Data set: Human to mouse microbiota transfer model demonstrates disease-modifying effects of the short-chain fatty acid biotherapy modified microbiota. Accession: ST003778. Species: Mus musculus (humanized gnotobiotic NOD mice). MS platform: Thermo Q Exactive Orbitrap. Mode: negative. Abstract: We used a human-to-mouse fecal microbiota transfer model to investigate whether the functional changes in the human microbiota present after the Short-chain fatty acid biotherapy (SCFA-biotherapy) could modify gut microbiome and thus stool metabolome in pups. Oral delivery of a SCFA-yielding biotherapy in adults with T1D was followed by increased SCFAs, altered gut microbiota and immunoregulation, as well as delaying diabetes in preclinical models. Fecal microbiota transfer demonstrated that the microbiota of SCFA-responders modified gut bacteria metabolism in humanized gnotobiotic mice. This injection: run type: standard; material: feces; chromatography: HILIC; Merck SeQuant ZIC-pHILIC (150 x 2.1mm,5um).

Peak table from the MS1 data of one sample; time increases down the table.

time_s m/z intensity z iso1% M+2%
1098 508.8037 3.7e4 - - -
1098 594.7452 3.7e4 - - -
1098 557.7774 3.6e4 - - -
1098 307.8700 3.2e4 - - -
1098 583.7497 3.0e4 - - -
1098 390.8435 2.9e4 - - -
1099 370.8454 3.6e4 - - -
1100 351.8661 3.7e4 - - -
1101 420.8211 4.8e4 - - -
1101 459.7996 4.1e4 - - -
1101 451.8130 3.1e4 - - -
1101 482.8037 2.9e4 - - -
1101 146.9797 2.8e4 - - -
1102 495.8033 3.4e4 - - -
1102 523.7777 3.2e4 - - -
1103 359.8519 8.2e4 - - -
1103 401.8380 4.8e4 - - -
1103 462.8078 4.4e4 - - -
1103 437.8097 3.4e4 - - -
1103 96.9881 3.4e4 - - -
1103 371.8618 3.0e4 - - -
1104 387.8354 5.2e4 - - -
1104 318.8789 3.7e4 - - -
1104 490.7910 3.4e4 - - -
1105 367.8382 6.1e4 - - -
1105 421.8320 3.5e4 - - -
1106 376.8399 6.4e4 - - -
1106 432.8306 4.0e4 - - -
1107 379.8485 7.6e4 - - -
1107 329.8757 5.1e4 - - -
1107 426.8140 3.7e4 - - -
1107 552.7578 3.6e4 - - -
1108 309.8786 6.3e4 - - -
1108 471.8099 3.5e4 - - -
1108 479.7960 3.2e4 - - -
1109 429.8232 7.0e4 - - -
1109 409.8252 5.8e4 - - -
1109 530.7674 3.7e4 - - -
1109 412.8328 3.5e4 - - -
1109 469.7966 2.9e4 - - -
1110 306.8702 1.0e5 - - -
1110 326.8672 8.1e4 - - -
1110 356.8434 6.7e4 - - -
1110 314.8578 5.1e4 - - -
1110 334.8552 3.5e4 - - -
1110 394.8258 3.1e4 - - -
1110 331.8479 2.9e4 - - -
1110 455.7941 2.8e4 - - -
1111 276.8929 5.8e4 - - -
1111 358.8284 4.5e4 - - -
1111 417.8124 3.7e4 - - -
1111 447.8063 3.6e4 - - -
1111 365.8430 3.6e4 - - -
1111 325.8531 3.4e4 - - -
1111 540.7632 3.4e4 - - -
1111 488.7787 3.1e4 - - -
1111 476.7852 3.0e4 - - -
1112 317.8661 4.0e4 - - -
1112 498.7775 3.0e4 - - -
1112 373.8303 2.9e4 - - -
1113 352.8403 3.7e4 - - -
1113 250.8799 3.3e4 - - -
1113 470.8102 2.9e4 - - -
1114 96.9848 4.0e4 - - -
1114 397.8338 4.0e4 - - -
1114 486.7836 3.7e4 - - -
1114 434.7989 3.7e4 - - -
1114 374.8295 3.2e4 - - -
1115 406.8308 4.2e4 - - -
1115 502.7523 3.6e4 - - -
1115 349.8309 3.4e4 - - -
1115 508.7733 3.1e4 - - -
1116 363.8327 3.5e4 - - -
1117 466.7859 6.9e4 - - -
1117 332.8417 3.6e4 - - -
1118 289.8552 4.8e4 - - -
1118 158.0095 4.2e4 - - -
1118 422.8037 3.1e4 - - -
1118 319.8570 3.0e4 - - -
1119 312.8610 4.2e4 - - -
1119 403.8065 3.5e4 - - -
1119 379.8267 3.4e4 - - -
1119 473.7761 3.3e4 - - -
1119 241.8945 3.1e4 - - -
1120 361.8438 3.0e4 - - -
1121 96.9527 6.4e4 - - -
1121 377.8140 3.9e4 - - -
1121 256.8700 3.4e4 - - -
1121 438.7788 3.4e4 - - -
1121 352.8219 8.3e4 - - -
1121 388.8069 4.4e4 - - -
1121 414.8029 4.4e4 - - -
1121 672.6697 3.8e4 - - -
1121 394.8069 3.4e4 - - -
1121 137.9409 3.1e4 - - -
1121 395.7959 3.1e4 - - -
1122 402.8048 1.0e5 - - -
1122 494.7565 7.6e4 - - -
1122 282.8970 5.1e4 - - -
1122 288.8600 3.3e4 - - -
1122 232.8839 3.3e4 - - -
1122 208.8842 3.1e4 - - -
1122 316.8498 3.1e4 - - -
1122 616.7010 3.1e4 - - -
1122 329.8535 2.9e4 - - -
1123 328.8271 5.3e4 - - -
1123 412.8082 4.4e4 - - -
1123 614.7024 4.2e4 - - -
1123 296.8468 4.1e4 - - -
1123 381.8136 3.8e4 - - -
1123 359.8297 3.7e4 - - -
1123 530.7327 3.2e4 - - -
1123 282.8677 3.1e4 - - -
1123 369.8290 3.0e4 - - -
1123 509.7486 3.0e4 - - -
1123 426.7972 2.9e4 - - -
1124 98.9642 6.3e4 - - -
1124 450.7912 4.1e4 - - -
1124 614.7087 3.6e4 - - -
1124 230.8964 3.4e4 - - -
1124 384.8069 3.4e4 - - -
1124 387.8125 3.3e4 - - -
1124 236.8731 3.2e4 - - -
1125 478.7909 6.9e4 - - -
1125 538.7184 6.4e4 - - -
1125 314.8772 5.7e4 - - -
1125 636.6870 3.9e4 - - -
1125 149.0091 3.8e4 - - -
1125 370.8245 3.6e4 - - -
1125 94.9914 2.9e4 - - -
1126 300.8656 1.1e5 - - -
1126 500.7706 5.8e4 - - -
1126 218.8891 5.8e4 - - -
1126 436.7790 5.4e4 - - -
1126 418.7793 5.4e4 - - -
1126 318.8631 4.2e4 - - -
1126 259.8777 4.2e4 - - -
1126 239.8813 3.9e4 - - -
1126 310.8482 3.9e4 - - -
1126 658.6671 3.6e4 - - -
1126 497.7673 3.4e4 - - -
1126 532.7061 3.3e4 - - -
1126 652.6551 3.0e4 - - -
1127 174.9372 9.5e4 - - -
1127 400.8135 8.9e4 - - -
1127 456.8101 7.3e4 - - -
1127 472.7732 6.2e4 - - -
1127 544.7365 6.2e4 - - -
1127 196.9238 5.3e4 - - -
1127 325.8224 5.1e4 - - -
1127 334.8394 5.1e4 - - -
1127 154.9134 4.6e4 - - -
1127 514.7574 4.1e4 - - -
1127 385.7987 4.0e4 - - -
1127 644.6782 3.5e4 - - -
1127 536.7447 3.2e4 - - -
1127 474.7712 3.1e4 - - -
1127 100.9738 3.1e4 - - -
1127 94.9698 3.0e4 - - -
1128 358.8434 1.3e5 - - -
1128 360.8199 1.2e5 - - -
1128 134.9160 1.2e5 - - -
1128 232.8739 1.1e5 - - -
1128 516.7378 7.7e4 - - -
1128 97.9594 7.3e4 - - -
1128 218.9054 6.5e4 - - -
1128 342.8381 5.1e4 - - -
1128 664.6812 4.2e4 - - -
1128 339.8286 4.2e4 - - -
1128 268.8626 4.0e4 - - -
1128 517.7334 3.9e4 - - -
1128 448.7798 3.8e4 - - -
1128 376.7967 3.5e4 - - -
1128 323.8393 3.4e4 - - -
1128 502.7567 3.1e4 - - -
1129 330.8418 9.3e4 - - -
1129 174.9085 9.2e4 - - -
1129 88.9880 8.2e4 - - -
1129 276.8472 7.9e4 - - -
1129 96.9549 6.8e4 - - -
1129 257.8649 6.7e4 - - -
1129 274.8555 5.1e4 - - -
1129 522.7511 4.9e4 - - -
1129 445.7720 3.8e4 - - -
1129 482.7591 3.5e4 - - -
1129 309.8537 3.5e4 - - -
1129 416.7876 3.3e4 - - -
1129 325.8527 3.2e4 - - -
1129 592.7242 3.1e4 - - -
1129 327.8389 3.0e4 - - -
1130 120.9378 8.7e4 - - -
1130 340.8274 4.7e4 - - -
1130 278.8710 4.5e4 - - -
1130 238.8790 4.1e4 - - -
1130 726.6440 3.3e4 - - -
1130 277.8612 3.1e4 - - -
1130 178.8152 3.1e4 - - -
1130 398.7841 2.9e4 - - -
1131 176.9325 9.4e4 - - -
1131 298.8737 8.5e4 - - -
